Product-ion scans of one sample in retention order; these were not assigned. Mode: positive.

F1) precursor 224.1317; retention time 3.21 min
224.1313, 999
93.0712, 704
165.0569, 375
79.0554, 227
91.0555, 210
121.0665, 172
58.0661, 158
60.0819, 109
119.0508, 96
95.0503, 57
155.9767, 43
200.9753, 35
103.0555, 34
77.0396, 32

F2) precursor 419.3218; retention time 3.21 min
71.0866, 999
149.0255, 868
57.0710, 594
85.1024, 550
72.0819, 104
86.0976, 81
70.0662, 76
127.1500, 49
84.0815, 32
265.9998, 31
316.1491, 30
74.0614, 28
165.8790, 26
369.6939, 26

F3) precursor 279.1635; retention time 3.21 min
149.0255, 999
219.0599, 121
201.0496, 108
57.0709, 64
121.0297, 38
205.0893, 24
67.0552, 21
92.0508, 19
81.0710, 17
173.0542, 17
239.0247, 15
273.9203, 14
91.8841, 14

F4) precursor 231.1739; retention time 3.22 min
86.0976, 999
72.0818, 775
231.1736, 102
55.0553, 72
132.1038, 47
69.0709, 45
185.1678, 40
118.0878, 25

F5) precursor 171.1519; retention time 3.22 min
72.0454, 999
171.1516, 821
89.0722, 776
83.0867, 238
55.0553, 224
130.9683, 154
148.9789, 134
89.9412, 96
72.0818, 87
93.0713, 37
71.9305, 32
84.8786, 30
67.0552, 29
69.0096, 23

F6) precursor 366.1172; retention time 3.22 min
203.0845, 999
157.0781, 552
130.0518, 510
84.0456, 428
174.0396, 289
88.0405, 255
130.0667, 230
220.0457, 202
72.0818, 131
56.0505, 120
86.0976, 106
158.0859, 93
202.0354, 85
120.0826, 83

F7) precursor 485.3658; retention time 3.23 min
102.0929, 999
485.3655, 317
84.0821, 161
81.0712, 78
123.1188, 67
128.1092, 33
58.0661, 27
267.1223, 25

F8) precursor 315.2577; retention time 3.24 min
203.1306, 999
121.1030, 706
139.1138, 640
69.0708, 430
259.1933, 420
93.0713, 389
81.0710, 378
97.1023, 264
95.0868, 183
55.0552, 172
79.0553, 159
149.0982, 153
67.0552, 150
97.0663, 125

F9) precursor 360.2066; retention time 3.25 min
102.0929, 999
360.2072, 330
81.0711, 189
123.1189, 171
84.0821, 158
86.0978, 142
72.0818, 52
128.1089, 45
62.0611, 37
129.1044, 34
58.0663, 33
286.7692, 25
57.0711, 19

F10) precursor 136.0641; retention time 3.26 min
136.0640, 999
91.0557, 377
118.0671, 115
119.0371, 55
119.0514, 32
94.0413, 17
94.0666, 15
94.0291, 13
59.0503, 10

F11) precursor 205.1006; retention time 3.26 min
188.0736, 999
146.0623, 954
118.0670, 446
144.0830, 192
132.0830, 102
149.0258, 92
159.0943, 88
170.0626, 67
143.0750, 39
142.0675, 34
117.0717, 33
55.9355, 24
115.0562, 20
130.0671, 19

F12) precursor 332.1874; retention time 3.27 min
72.0819, 999
102.0566, 593
173.0950, 590
86.0977, 539
201.0903, 497
203.1306, 476
259.1943, 388
84.0457, 282
139.1141, 270
121.1031, 247
215.1057, 224
187.1103, 195
155.0838, 193
132.1039, 179

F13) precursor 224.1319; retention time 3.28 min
224.1315, 999
93.0713, 722
165.0571, 362
79.0554, 272
121.0666, 208
91.0556, 204
58.0663, 125
119.0509, 104
60.0819, 96
155.9769, 75
95.0506, 52
77.0396, 50
200.9755, 47
137.9661, 34

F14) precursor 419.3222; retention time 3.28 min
71.0867, 999
149.0257, 768
85.1025, 548
57.0710, 530
70.0662, 89
72.0821, 59
86.0978, 57
127.1502, 38
74.0612, 37
272.7133, 33
293.1794, 28
70.0698, 24

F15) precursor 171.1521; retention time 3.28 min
72.0456, 999
171.1517, 877
89.0723, 832
83.0868, 329
55.0553, 251
148.9790, 214
89.9412, 160
130.9685, 140
93.0713, 55
107.0874, 43
97.0660, 34
97.1026, 32
72.9380, 28
91.1128, 27

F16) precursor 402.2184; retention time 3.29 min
202.1104, 999
402.2172, 812
145.0518, 715
123.1185, 396
81.0711, 350
84.0820, 290
70.0662, 224
99.0456, 222
102.0929, 198
72.0818, 166
86.0977, 94
129.1047, 89
58.0661, 78
101.0248, 69

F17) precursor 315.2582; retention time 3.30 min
203.1307, 999
121.1029, 623
139.1136, 586
259.1944, 370
81.0711, 369
93.0713, 350
69.0709, 320
95.0870, 267
97.1027, 197
70.0662, 160
97.0664, 137
79.0555, 133
185.1207, 132
55.0553, 127

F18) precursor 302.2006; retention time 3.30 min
102.0929, 999
302.2007, 858
86.0976, 408
58.0662, 195
84.0820, 193
81.0711, 171
123.1187, 165
267.7942, 78
62.0610, 68
72.0819, 64

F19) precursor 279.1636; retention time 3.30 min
149.0256, 999
201.0495, 121
219.0604, 113
57.0710, 43
121.0304, 32
81.0711, 27
95.0871, 26
173.0545, 23
205.0893, 21
263.7804, 19
67.0553, 18
204.0462, 18
99.0820, 17
180.8259, 15

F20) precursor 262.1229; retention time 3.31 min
188.0735, 999
146.0624, 605
132.0826, 434
205.1000, 338
262.1222, 263
130.0674, 244
85.0409, 228
216.1168, 210
118.0667, 165
144.0836, 119
159.0939, 116
170.0629, 111
250.9991, 82
244.1118, 78

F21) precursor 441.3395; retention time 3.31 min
102.0929, 999
441.3400, 329
58.0663, 270
81.0711, 139
84.0821, 115
70.0665, 82
328.0947, 67
140.1458, 66
379.2358, 62
128.1086, 48
89.1205, 46
85.9971, 46
95.0870, 45

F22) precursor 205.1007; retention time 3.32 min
188.0735, 999
146.0623, 978
118.0669, 459
144.0830, 184
132.0829, 95
159.0940, 84
149.0255, 74
170.0627, 69
143.0753, 51
142.0675, 40
130.0671, 38
117.0717, 22
91.0557, 19
115.0562, 18

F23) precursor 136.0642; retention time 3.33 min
136.0640, 999
91.0557, 396
118.0671, 132
119.0373, 53
119.0510, 33
94.0415, 15
76.1019, 12
106.0050, 11

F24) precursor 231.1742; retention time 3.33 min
72.0819, 999
86.0978, 269
55.0554, 102
231.1740, 54
132.1040, 34
69.0711, 18
185.1680, 13

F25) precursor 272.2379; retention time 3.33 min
272.2373, 999
100.0772, 992
142.1250, 381
72.0818, 214
156.1405, 93
72.0455, 93
57.0709, 68
86.0979, 67
85.0660, 46
70.0661, 44
58.0662, 40
132.8399, 39

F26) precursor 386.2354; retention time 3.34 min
110.0730, 999
386.2340, 800
95.0617, 151
83.0616, 131
156.0790, 90
86.0976, 76
340.2280, 76
82.0371, 60
309.7337, 59
380.8157, 55
134.0179, 54
348.1289, 53
70.0660, 52
149.0167, 48

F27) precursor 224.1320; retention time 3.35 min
224.1312, 999
93.0713, 690
165.0573, 379
79.0554, 275
121.0666, 222
91.0556, 222
58.0663, 145
119.0510, 94
60.0819, 92
200.9755, 69
95.0506, 67
77.0396, 66
155.9771, 60
113.9654, 39

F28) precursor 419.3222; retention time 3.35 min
71.0866, 999
149.0256, 761
57.0710, 522
85.1024, 485
127.1497, 52
86.0977, 50
72.0821, 31
121.0304, 31
154.9742, 24
89.9415, 22

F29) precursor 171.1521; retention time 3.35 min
72.0455, 999
89.0723, 916
171.1519, 796
83.0866, 305
55.0554, 164
130.9685, 156
148.9793, 151
89.9412, 121
111.0460, 40
107.0875, 36
122.0888, 36
111.0815, 34
155.8775, 31
69.0712, 29

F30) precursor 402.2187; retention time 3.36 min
202.1105, 999
145.0518, 696
402.2184, 620
123.1187, 405
81.0711, 394
84.0821, 269
99.0455, 235
102.0930, 163
101.0251, 142
58.0663, 128
70.0662, 84
86.0978, 82
72.0818, 56
95.0870, 52

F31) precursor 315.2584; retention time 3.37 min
203.1308, 999
121.1033, 645
139.1138, 439
69.0710, 383
259.1942, 364
81.0711, 354
93.0713, 272
95.0871, 176
70.0663, 170
185.1202, 163
55.0553, 150
97.1027, 147
79.0555, 120
83.0505, 118

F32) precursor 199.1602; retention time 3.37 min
58.0663, 999
74.0976, 549
123.1187, 258
81.0711, 239
199.1603, 192
100.0774, 136
128.9529, 103
84.0820, 83
72.0455, 67
67.0554, 66
83.0869, 64
69.0710, 56
55.0553, 56
95.0868, 49

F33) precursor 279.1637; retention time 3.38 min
149.0257, 999
219.0600, 128
201.0491, 89
57.0709, 49
121.0301, 37
173.0545, 26
149.0764, 26
67.0551, 23
81.0709, 20
205.0886, 15
65.0398, 14
86.0976, 14
207.1354, 13
70.0664, 13

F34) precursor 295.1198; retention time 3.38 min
136.0639, 999
162.0434, 493
134.0831, 323
120.0827, 157
86.0976, 118
116.0723, 102
74.0612, 63
295.1195, 61
84.0456, 56
56.0505, 46
91.0553, 39
119.0513, 37
277.2192, 30
251.2093, 30

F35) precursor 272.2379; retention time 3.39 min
272.2372, 999
100.0772, 879
142.1250, 450
72.0455, 91
156.1404, 80
72.0820, 78
85.0662, 48
114.0932, 41
70.0661, 41
58.0662, 36
57.0711, 35
113.9784, 28

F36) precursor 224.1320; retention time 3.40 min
224.1316, 999
93.0714, 659
165.0573, 322
79.0555, 254
121.0668, 190
91.0557, 182
58.0663, 160
60.0819, 112
119.0512, 91
155.9772, 60
95.0506, 49
200.9752, 49
77.0397, 42
121.0860, 25

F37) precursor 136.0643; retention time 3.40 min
136.0639, 999
91.0557, 302
118.0670, 137
119.0369, 41
119.0511, 23
94.0414, 12

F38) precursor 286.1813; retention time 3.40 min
70.0663, 999
127.0886, 299
155.0840, 296
116.0723, 232
86.0977, 102
143.1203, 90
286.1802, 63
229.1577, 37
268.1702, 36
282.6893, 31
81.1049, 24

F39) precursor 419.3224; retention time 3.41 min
71.0866, 999
149.0257, 682
57.0710, 522
85.1025, 496
127.1499, 73
86.0979, 65
72.0819, 48
127.0887, 36
167.0356, 34

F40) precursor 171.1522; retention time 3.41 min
72.0455, 999
171.1518, 763
89.0723, 753
55.0553, 230
83.0868, 228
148.9789, 164
89.9412, 105
130.9688, 90
111.0458, 44
86.0977, 42
69.0711, 39
79.0554, 34
100.1138, 29
71.9304, 28

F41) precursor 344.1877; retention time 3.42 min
70.0663, 999
116.0725, 306
86.0977, 210
201.1267, 167
213.0894, 109
344.1876, 88
185.0951, 86
72.0821, 42
79.0179, 34
88.0409, 31
50.9459, 28

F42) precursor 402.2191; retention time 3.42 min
202.1105, 999
402.2181, 706
145.0518, 668
81.0712, 413
123.1188, 392
84.0821, 286
99.0457, 230
102.0930, 180
101.0249, 112
58.0662, 84
95.0870, 71
67.0554, 67
70.0664, 53
228.1266, 40

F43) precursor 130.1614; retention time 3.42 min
130.1611, 999
88.1134, 551
74.0248, 106
74.0976, 100
57.0710, 72
84.0457, 50
84.0821, 36
87.0055, 31
86.0977, 21
85.0660, 19
89.9413, 16
113.9654, 15
77.9999, 14
71.9304, 13

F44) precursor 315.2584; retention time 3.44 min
203.1308, 999
139.1138, 804
121.1030, 677
81.0711, 422
259.1932, 378
69.0711, 366
93.0712, 350
95.0870, 235
185.1205, 209
79.0555, 190
149.0989, 160
97.0664, 158
97.1028, 157
70.0662, 147

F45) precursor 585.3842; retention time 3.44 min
102.0929, 999
84.0820, 280
202.1104, 174
145.0513, 121
81.0712, 113
123.1192, 112
585.3824, 89
128.1090, 56
70.0662, 45
99.0456, 37
58.0663, 34
462.4719, 26
501.1569, 25
67.0553, 25

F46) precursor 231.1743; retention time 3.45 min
72.0819, 999
86.0977, 174
55.0554, 108
231.1735, 59
132.1039, 55
185.1684, 21

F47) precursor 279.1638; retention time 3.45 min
149.0257, 999
219.0598, 126
201.0493, 121
149.0766, 69
57.0710, 63
121.0303, 36
173.0544, 35
81.0711, 26
67.0555, 22
95.0870, 18
78.0384, 18
261.1322, 18
72.0456, 17
205.0899, 16

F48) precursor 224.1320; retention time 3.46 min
224.1315, 999
93.0714, 658
165.0572, 364
79.0554, 240
91.0557, 193
121.0669, 192
58.0662, 166
119.0509, 83
60.0819, 79
155.9771, 66
77.0397, 57
95.0503, 53
200.9757, 39
114.9501, 35

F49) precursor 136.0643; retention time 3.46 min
136.0639, 999
91.0557, 387
118.0669, 166
119.0372, 42
119.0512, 28

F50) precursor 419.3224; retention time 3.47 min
71.0867, 999
149.0257, 847
85.1025, 544
57.0711, 493
86.0976, 66
127.1503, 56
72.0817, 47
127.0883, 36
70.0665, 32
402.3965, 31
222.7724, 29
106.0155, 27
67.9369, 26
125.1249, 22

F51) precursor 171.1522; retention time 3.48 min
72.0455, 999
171.1518, 889
89.0723, 879
83.0868, 234
55.0554, 224
89.9412, 169
148.9791, 163
130.9686, 151
111.0461, 56
71.9305, 41
135.0821, 33
150.0010, 32
57.9425, 27
73.0546, 26

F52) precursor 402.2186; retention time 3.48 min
202.1104, 999
402.2179, 758
145.0517, 668
123.1188, 448
84.0821, 309
81.0711, 306
99.0456, 234
102.0929, 202
70.0662, 164
101.0249, 109
72.0819, 106
86.0976, 105
58.0662, 92
95.0871, 73

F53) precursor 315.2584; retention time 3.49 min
203.1310, 999
121.1031, 539
139.1140, 513
69.0710, 378
259.1951, 358
93.0715, 317
81.0712, 295
97.1028, 208
97.0663, 183
185.1201, 173
55.0553, 169
79.0553, 159
67.0552, 156
95.0870, 155

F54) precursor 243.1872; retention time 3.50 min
102.0930, 999
243.1864, 554
123.1187, 256
81.0711, 227
58.0662, 177
84.0821, 145
62.0612, 124
103.0966, 54
113.0613, 54
86.0978, 40
128.1093, 38
67.0555, 32

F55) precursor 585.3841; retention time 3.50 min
102.0930, 999
84.0821, 252
202.1107, 201
145.0516, 144
585.3796, 143
81.0709, 91
123.1186, 88
128.1095, 40
62.0614, 35
58.0662, 34
402.3767, 34
288.3455, 32
189.8570, 30
85.0240, 29

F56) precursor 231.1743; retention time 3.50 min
72.0819, 999
86.0977, 314
55.0553, 109
132.1040, 54
231.1737, 47
185.1678, 26
188.0101, 12

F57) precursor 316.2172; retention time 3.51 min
102.0930, 999
316.2165, 438
81.0711, 188
86.0978, 162
123.1188, 160
84.0822, 135
72.0820, 106
116.0724, 87
70.0662, 63
115.0407, 53
128.1090, 53
173.1311, 51
62.0611, 44
58.0661, 42

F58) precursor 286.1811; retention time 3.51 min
116.0724, 999
86.0977, 624
70.0662, 542
143.1201, 281
127.0886, 68
171.1153, 49
155.0835, 45
245.1896, 34
112.0061, 20
193.0766, 18

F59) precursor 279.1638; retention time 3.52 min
149.0257, 999
219.0599, 124
201.0493, 122
57.0710, 45
121.0301, 44
149.0770, 34
173.0545, 23
204.0463, 19
205.0888, 18
95.0868, 18
67.0554, 17
218.0072, 16
134.8214, 14
177.9670, 14

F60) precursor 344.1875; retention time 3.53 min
116.0724, 999
70.0663, 668
201.1264, 353
86.0978, 320
141.1042, 69
88.0405, 57
229.1216, 51
183.1167, 45
138.0936, 39
70.0302, 37
300.3149, 37
98.0246, 33
87.0375, 31
57.0211, 31

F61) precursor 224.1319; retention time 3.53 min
224.1315, 999
93.0714, 652
165.0573, 298
79.0555, 246
91.0556, 222
121.0667, 221
58.0663, 144
60.0819, 90
119.0513, 85
95.0507, 58
200.9755, 57
77.0397, 55
155.9774, 40
113.9655, 29

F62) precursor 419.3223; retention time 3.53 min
71.0866, 999
149.0256, 759
85.1024, 556
57.0710, 495
86.0976, 52
70.0660, 44
127.1504, 37
158.0892, 28
113.0550, 24
56.0007, 22

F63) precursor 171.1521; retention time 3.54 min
72.0455, 999
89.0723, 914
171.1518, 883
83.0867, 260
55.0553, 243
89.9413, 128
130.9685, 123
148.9794, 117
86.0978, 83
111.0458, 40
69.0712, 33
71.9302, 31

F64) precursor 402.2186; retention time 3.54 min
202.1105, 999
402.2166, 559
145.0518, 551
81.0712, 408
123.1186, 382
70.0662, 369
99.0455, 205
84.0821, 204
86.0978, 189
102.0928, 167
101.0251, 125
72.0819, 86
58.0662, 84
251.9102, 51

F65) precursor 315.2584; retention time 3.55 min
203.1309, 999
102.0929, 550
139.1140, 473
81.0712, 469
121.1030, 442
259.1946, 389
69.0710, 352
93.0714, 275
95.0871, 225
193.1413, 155
97.1025, 150
84.0820, 148
185.1202, 127
79.0555, 121

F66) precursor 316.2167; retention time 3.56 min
102.0929, 999
316.2166, 373
123.1187, 165
81.0711, 159
84.0821, 124
72.0819, 64
115.0408, 57
62.0612, 48
128.1091, 35
95.0871, 31
58.0662, 24
171.1516, 22
86.0976, 21
67.0553, 21

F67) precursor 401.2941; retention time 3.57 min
70.0662, 999
401.2925, 462
86.0977, 230
112.0886, 170
229.1588, 101
225.1748, 94
215.1420, 77
183.1530, 60
71.0501, 58
84.0819, 56
272.2125, 51
60.0569, 51
124.8571, 51
73.9113, 45

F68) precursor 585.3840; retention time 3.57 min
102.0929, 999
84.0822, 270
202.1104, 154
585.3807, 122
145.0515, 102
81.0711, 96
123.1182, 80
86.0973, 67
279.9962, 60
168.8472, 59
174.1455, 59
166.1306, 56
148.0665, 52

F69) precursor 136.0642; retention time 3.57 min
136.0639, 999
91.0556, 305
118.0670, 158
119.0371, 59
119.0510, 28
62.9099, 14

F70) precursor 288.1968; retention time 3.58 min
86.0977, 999
143.1201, 950
72.0819, 765
129.1042, 764
171.1154, 284
157.0996, 240
75.0565, 217
132.1041, 167
118.0881, 111
69.0710, 94
130.0674, 52
55.0555, 46
167.1052, 34
141.9924, 30

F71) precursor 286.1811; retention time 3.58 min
116.0724, 999
86.0977, 503
70.0662, 468
143.1201, 302
171.1154, 66
128.1090, 62
155.0843, 34
72.0820, 20
149.9366, 17
129.8335, 16
57.9960, 14

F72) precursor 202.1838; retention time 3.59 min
62.0612, 999
202.1834, 293
57.0710, 219
81.0711, 170
123.1189, 166
102.0929, 107
67.0553, 43
85.0659, 42
146.1201, 31
95.0872, 31
180.1483, 30
155.9481, 24
89.8815, 22

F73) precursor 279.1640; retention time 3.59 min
149.0256, 999
219.0602, 143
201.0491, 115
57.0710, 48
121.0303, 34
173.0539, 30
204.0468, 23
149.0768, 22
67.0554, 17
205.0891, 16
81.0712, 14
249.1827, 14
79.9295, 12
63.0787, 12

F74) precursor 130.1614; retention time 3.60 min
130.1611, 999
88.1134, 559
74.0248, 130
74.0975, 100
87.0053, 97
57.0710, 74
84.0457, 49
84.0820, 43
77.9999, 41
113.9653, 33
85.0663, 25
89.9412, 21
86.0977, 15
67.0553, 13

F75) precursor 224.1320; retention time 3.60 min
224.1314, 999
93.0713, 689
165.0572, 359
79.0554, 278
91.0556, 243
121.0668, 222
58.0663, 144
60.0819, 91
119.0510, 75
95.0507, 52
155.9769, 48
77.0397, 45
200.9754, 36
113.9649, 24

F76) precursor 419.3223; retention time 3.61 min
71.0866, 999
149.0256, 782
57.0710, 474
85.1025, 460
127.1502, 57
72.0817, 49
86.0976, 41
121.0301, 41
120.9145, 31
70.0661, 31
167.0356, 27
52.9993, 21

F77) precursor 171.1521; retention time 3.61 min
72.0455, 999
171.1517, 964
89.0722, 913
55.0553, 294
83.0867, 280
89.9412, 167
130.9684, 158
148.9794, 152
86.0974, 51
69.0707, 35
90.1115, 29

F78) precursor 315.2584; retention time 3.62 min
203.1306, 999
121.1031, 632
102.0929, 587
81.0711, 580
139.1139, 532
93.0713, 354
259.1946, 345
69.0710, 270
84.0819, 199
123.1188, 195
145.0518, 175
95.0870, 172
79.0554, 165
97.0663, 165

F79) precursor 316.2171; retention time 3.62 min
102.0929, 999
316.2165, 358
123.1187, 170
81.0711, 153
84.0820, 145
62.0611, 60
115.0408, 47
128.1089, 34
72.0820, 32
58.0662, 28
67.0553, 25
95.0870, 20
57.0710, 19
203.1308, 17

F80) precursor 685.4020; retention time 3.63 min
145.0518, 999
202.1105, 903
84.0821, 564
99.0457, 349
102.0930, 333
81.0712, 326
123.1189, 279
101.0249, 143
685.3951, 125
284.1909, 78
58.0662, 76
228.1263, 65
70.0663, 62
387.1994, 61

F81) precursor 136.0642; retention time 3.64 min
136.0639, 999
91.0556, 285
118.0669, 154
119.0372, 61
119.0513, 37

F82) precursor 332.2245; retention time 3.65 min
173.1312, 999
72.0819, 506
201.1266, 366
259.1941, 276
74.0611, 270
203.1310, 221
101.0723, 220
128.1093, 172
86.0975, 130
121.1031, 123
139.1139, 112
69.0710, 90
81.0710, 80
187.1472, 75

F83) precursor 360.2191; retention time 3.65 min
86.0977, 999
72.0818, 609
84.0458, 330
118.0882, 319
215.1425, 241
132.1039, 206
183.1157, 175
201.1261, 145
243.1379, 139
197.1312, 120
102.0565, 119
70.0663, 96
225.1271, 72
229.1223, 66

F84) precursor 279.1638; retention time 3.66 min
149.0257, 999
219.0599, 140
201.0495, 126
57.0710, 55
121.0301, 33
120.0659, 25
173.0532, 21
205.0894, 21
70.0662, 19
124.0887, 17
149.0767, 17
67.0552, 17
86.0974, 17
183.0634, 15

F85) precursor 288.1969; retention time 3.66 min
86.0977, 999
72.0819, 907
143.1201, 735
129.1042, 659
157.0997, 230
171.1153, 219
132.1042, 130
118.0881, 96
75.0564, 60
55.0552, 40
84.0265, 26
115.8454, 24

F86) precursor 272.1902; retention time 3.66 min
58.0663, 999
272.1896, 601
123.1187, 213
81.0712, 173
84.0820, 82
100.0772, 72
115.0408, 54
140.1456, 38
57.0709, 30
67.0553, 29
202.1099, 26
240.7867, 22
79.0553, 18

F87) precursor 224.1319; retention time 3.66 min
224.1314, 999
93.0713, 780
165.0571, 357
79.0554, 238
91.0557, 229
58.0663, 186
121.0668, 184
60.0819, 96
119.0509, 96
155.9770, 53
77.0396, 43
95.0505, 42
103.0559, 32
105.0461, 31

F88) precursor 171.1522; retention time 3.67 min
72.0455, 999
171.1518, 866
89.0723, 825
55.0553, 256
83.0867, 246
89.9414, 166
148.9792, 118
130.9683, 112
86.0975, 66
111.0458, 58
69.0711, 55
143.1195, 51
159.9322, 32
107.9523, 32

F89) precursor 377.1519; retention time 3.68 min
377.1506, 999
243.0913, 652
172.0896, 332
69.0346, 282
57.0345, 153
216.0805, 144
200.0847, 92
61.0295, 81
86.0977, 65
198.0688, 61
71.0501, 60
200.1421, 54
99.0455, 54
81.0348, 50

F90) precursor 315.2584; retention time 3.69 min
203.1309, 999
121.1031, 564
139.1139, 543
259.1945, 386
69.0709, 372
81.0713, 322
102.0926, 276
93.0713, 259
185.1196, 180
95.0870, 171
97.0663, 163
79.0554, 145
149.0983, 115
97.1032, 112

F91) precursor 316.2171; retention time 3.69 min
102.0930, 999
316.2169, 413
123.1186, 178
81.0711, 159
84.0821, 130
115.0407, 57
62.0611, 50
203.1312, 42
121.1031, 41
128.1088, 35
95.0872, 35
67.0555, 29
86.0979, 29
72.0820, 29

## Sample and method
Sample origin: Mus musculus
Mass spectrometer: Q Exactive
Study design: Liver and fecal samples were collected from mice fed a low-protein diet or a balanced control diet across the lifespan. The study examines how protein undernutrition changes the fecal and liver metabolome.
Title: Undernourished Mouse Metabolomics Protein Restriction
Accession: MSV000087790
